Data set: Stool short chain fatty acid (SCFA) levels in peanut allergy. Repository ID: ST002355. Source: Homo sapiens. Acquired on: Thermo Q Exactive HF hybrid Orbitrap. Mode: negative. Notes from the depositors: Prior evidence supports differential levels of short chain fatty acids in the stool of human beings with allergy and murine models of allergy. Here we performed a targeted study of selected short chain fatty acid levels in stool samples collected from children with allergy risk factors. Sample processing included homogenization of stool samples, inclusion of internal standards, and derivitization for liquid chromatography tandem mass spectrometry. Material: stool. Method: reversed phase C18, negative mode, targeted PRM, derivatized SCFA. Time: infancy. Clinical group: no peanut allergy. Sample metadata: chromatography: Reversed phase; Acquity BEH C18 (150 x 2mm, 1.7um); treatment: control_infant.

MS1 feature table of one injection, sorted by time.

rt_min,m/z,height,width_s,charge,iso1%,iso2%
6.17,266.1162,1.1e4,3,-,-,-
6.17,208.0625,1.0e4,2,-,-,-
6.18,428.1190,2.6e4,6,-,-,-
6.18,194.0759,1.8e4,16,-,-,-
6.18,286.0949,1.7e4,9,-,-,-
6.18,206.0759,1.5e4,10,-,-,-
6.18,309.1220,1.5e4,4,-,-,-
6.18,299.0900,1.5e4,13,-,-,-
6.18,269.0894,1.4e4,6,-,-,-
6.18,211.0622,1.4e4,8,-,-,-
6.18,199.0835,1.4e4,2,-,-,-
6.18,279.1002,1.3e4,3,-,-,-
6.18,339.1325,1.3e4,10,-,-,-
6.18,197.0464,1.3e4,6,-,-,-
6.18,294.1211,1.2e4,7,-,-,-
6.18,296.1002,1.2e4,4,-,-,-
6.18,308.1268,1.0e4,2,-,-,-
6.18,243.9469,1.3e4,10,-,-,-
6.18,174.9963,1.1e4,2,-,-,-
6.19,180.0520,1.2e4,6,-,-,-
6.19,271.9212,1.1e4,6,-,-,-
6.20,263.0787,1.4e4,2,-,-,-
6.20,189.9233,1.2e4,5,-,-,-
6.20,340.1166,1.2e4,1,-,-,-
6.20,258.1109,1.4e4,10,-,-,-
6.20,292.8726,1.3e4,9,-,-,-
6.20,192.0602,1.3e4,8,-,-,-
6.20,156.0770,1.1e4,3,-,-,-
6.20,152.9775,1.0e4,6,-,-,-
6.21,244.0950,1.7e4,6,-,-,-
6.21,284.1267,1.4e4,19,-,-,-
6.21,279.0848,1.4e4,3,-,-,-
6.21,242.0786,1.3e4,5,-,-,-
6.21,249.0741,1.3e4,2,-,-,-
6.21,187.0386,1.2e4,5,-,-,-
6.23,174.9144,1.2e4,3,-,-,-
6.23,186.0436,1.3e4,25,-,-,-
6.23,288.1217,1.1e4,2,-,-,-
6.23,215.0339,1.1e4,5,-,-,-
6.24,241.8919,2.0e4,63,-,-,-
6.24,266.0784,1.7e4,6,-,-,-
6.24,199.9208,1.5e4,48,-,-,-
6.24,249.1106,1.4e4,4,-,-,-
6.24,156.9150,1.3e4,11,-,-,-
6.24,171.0305,1.3e4,5,-,-,-
6.24,194.9881,1.2e4,7,-,-,-
6.24,237.8880,1.0e4,2,-,-,-
6.24,191.9306,1.7e4,5,-,-,-
6.24,272.1155,1.5e4,9,-,-,-
6.24,156.8945,1.1e4,4,-,-,-
6.24,228.0990,1.1e4,5,-,-,-
6.24,199.0389,1.1e4,2,-,-,-
6.25,252.9163,1.1e4,4,-,-,-
6.26,191.9289,1.6e4,20,-,-,-
6.26,194.0453,1.3e4,11,-,-,-
6.26,291.8839,1.3e4,4,-,-,-
6.26,163.0256,1.2e4,6,-,-,-
6.27,197.0828,1.4e4,4,-,-,-
6.27,199.0834,1.1e4,3,-,-,-
6.27,314.1374,1.1e4,3,-,-,-
6.27,172.0720,1.1e4,1,-,-,-
6.27,208.0625,1.0e4,1,-,-,-
6.28,235.9443,2.5e4,198,-,-,-
6.28,170.8701,1.7e4,42,-,-,-
6.28,174.9966,1.1e4,2,-,-,-
6.28,291.0850,1.4e4,14,-,-,-
6.28,332.1116,1.0e4,2,-,-,-
6.28,257.0893,1.0e4,2,-,-,-
6.29,313.1058,1.4e4,3,-,-,-
6.29,243.0887,1.4e4,3,-,-,-
6.29,282.0845,1.3e4,3,-,-,-
6.29,309.1221,1.3e4,2,-,-,-
6.29,286.0948,1.3e4,4,-,-,-
6.29,283.1057,1.3e4,2,-,-,-
6.29,299.0901,1.2e4,6,-,-,-
6.29,199.0468,9.6e3,2,-,-,-
6.30,307.1163,1.6e4,12,-,-,-
6.30,205.0840,1.5e4,23,-,-,-
6.30,240.1001,1.4e4,12,-,-,-
6.30,249.0631,1.4e4,9,-,-,-
6.30,221.0790,1.3e4,4,-,-,-
6.30,331.1163,1.3e4,2,-,-,-
6.30,330.1323,1.2e4,4,-,-,-
6.30,279.1002,1.2e4,4,-,-,-
6.30,295.1061,1.2e4,2,-,-,-
6.30,342.1323,9.7e3,3,-,-,-
6.31,261.1345,1.3e4,9,-,-,-
6.31,187.0386,1.0e4,3,-,-,-
6.31,168.9886,2.6e4,63,-,-,-
6.31,252.0892,1.5e4,6,-,-,-
6.31,174.9145,1.1e4,4,-,-,-
6.31,159.8930,9.1e3,3,-,-,-
6.31,209.9350,1.4e4,26,-,-,-
6.31,206.0759,1.3e4,3,-,-,-
6.31,217.9616,1.3e4,9,-,-,-
6.32,191.9312,1.8e4,18,-,-,-
6.32,227.7935,1.1e4,4,-,-,-
6.33,154.0137,2.9e4,6,-,-,-
6.33,161.0559,1.4e4,2,-,-,-
6.33,260.0902,1.4e4,4,-,-,-
6.33,228.0524,1.3e4,2,-,-,-
6.33,355.1277,1.2e4,2,-,-,-
6.33,487.2377,3.6e4,6,1,36,-
6.33,384.9358,1.0e4,3,-,-,-
6.33,264.9347,1.0e4,2,-,-,-
6.33,291.8839,9.8e3,1,-,-,-
6.34,321.1143,2.2e4,5,-,-,-
6.34,163.8966,1.4e4,3,-,-,-
6.34,163.9405,1.3e4,9,-,-,-
6.35,262.9119,2.2e4,65,-,-,-
6.35,247.9237,1.6e4,24,-,-,-
6.35,156.8944,1.1e4,2,-,-,-
6.35,187.9282,1.0e4,2,-,-,-
6.35,172.8672,9.9e3,2,-,-,-
6.35,240.9286,1.3e4,6,-,-,-
6.35,164.8353,1.2e4,11,-,-,-
6.35,174.9966,1.1e4,12,-,-,-
6.35,184.9181,1.1e4,2,-,-,-
6.36,269.0894,2.1e4,8,-,-,-
6.36,213.0628,1.9e4,8,-,-,-
6.36,178.0808,1.8e4,14,-,-,-
6.36,317.1006,1.8e4,7,-,-,-
6.36,252.1104,1.8e4,17,-,-,-
6.36,161.0547,1.8e4,10,-,-,-
6.36,313.1058,1.7e4,16,-,-,-
6.36,272.1156,1.7e4,13,-,-,-
6.36,151.0253,1.7e4,6,-,-,-
6.36,211.0469,1.6e4,5,-,-,-
6.36,297.1219,1.6e4,4,-,-,-
6.36,286.0948,1.5e4,11,-,-,-
6.36,275.1266,1.5e4,3,-,-,-
6.36,227.9666,1.5e4,11,-,-,-
6.36,240.0738,1.5e4,14,-,-,-
6.36,206.0759,1.4e4,3,-,-,-
6.36,222.0783,1.4e4,7,-,-,-
6.36,180.0520,1.4e4,9,-,-,-
6.36,217.0920,1.3e4,3,-,-,-
6.36,322.1168,1.3e4,3,-,-,-
6.36,340.1165,1.3e4,2,-,-,-
6.36,283.1058,1.3e4,5,-,-,-
6.36,282.0845,1.3e4,7,-,-,-
6.36,264.1005,1.2e4,2,-,-,-
6.36,279.1002,1.2e4,4,-,-,-
6.36,172.0706,1.2e4,4,-,-,-
6.36,212.9826,1.2e4,6,-,-,-
6.36,210.9401,1.1e4,2,-,-,-
6.36,176.9514,1.0e4,2,-,-,-
6.36,199.0388,1.3e4,4,-,-,-
6.37,176.0934,1.7e4,21,-,-,-
6.37,263.0788,1.5e4,8,-,-,-
6.37,339.1325,1.4e4,13,-,-,-
6.37,156.0770,1.3e4,3,-,-,-
6.37,184.0358,1.2e4,4,-,-,-
6.37,215.0339,1.2e4,5,-,-,-
6.37,187.0812,1.2e4,6,-,-,-
6.37,243.9469,1.5e4,41,-,-,-
6.37,197.0829,1.4e4,7,-,-,-
6.37,299.0901,1.4e4,4,-,-,-
6.37,261.0742,1.2e4,2,-,-,-
6.37,250.1449,1.2e4,5,-,-,-
6.37,265.1057,1.1e4,4,-,-,-
6.38,194.0930,1.5e4,14,-,-,-
6.38,261.0995,1.3e4,4,-,-,-
6.38,288.1217,1.3e4,5,-,-,-
6.38,268.1055,1.1e4,4,-,-,-
6.38,241.0500,1.0e4,2,-,-,-
6.38,209.9265,1.3e4,4,-,-,-
6.38,192.0602,1.1e4,3,-,-,-
6.38,254.9171,1.1e4,4,-,-,-
6.39,254.0897,1.3e4,5,-,-,-
6.39,265.8511,1.2e4,7,-,-,-
6.39,259.8163,1.0e4,6,-,-,-
6.39,237.8880,1.0e4,9,-,-,-
6.40,328.9040,1.5e4,30,-,-,-
6.40,162.0495,1.1e4,5,-,-,-
6.40,203.8440,1.1e4,3,-,-,-
6.41,261.1345,1.3e4,10,-,-,-
6.41,154.8976,1.5e4,54,-,-,-
6.41,258.1109,1.4e4,11,-,-,-
6.41,227.7935,1.3e4,13,-,-,-
6.41,174.9145,1.2e4,4,-,-,-
6.41,227.0937,1.2e4,2,-,-,-
6.41,228.0989,9.9e3,2,-,-,-
6.42,267.1102,1.4e4,21,-,-,-
6.42,349.9376,1.2e4,3,-,-,-
6.42,342.1321,1.2e4,3,-,-,-
6.42,153.9323,1.1e4,2,-,-,-
6.42,252.0891,1.1e4,3,-,-,-
6.42,187.0386,1.1e4,9,-,-,-
6.42,278.0338,1.3e4,2,-,-,-
6.42,279.0849,1.2e4,2,-,-,-
6.42,228.0525,1.2e4,3,-,-,-
6.42,384.9357,1.0e4,2,-,-,-
6.43,261.8511,1.6e4,63,-,-,-
6.43,362.1476,1.8e4,6,-,-,-
6.43,194.9881,1.1e4,2,-,-,-
6.43,194.0453,1.1e4,3,-,-,-
6.43,234.1579,1.0e4,3,-,-,-
6.43,199.0388,9.9e3,1,-,-,-
6.44,280.1192,1.3e4,4,-,-,-
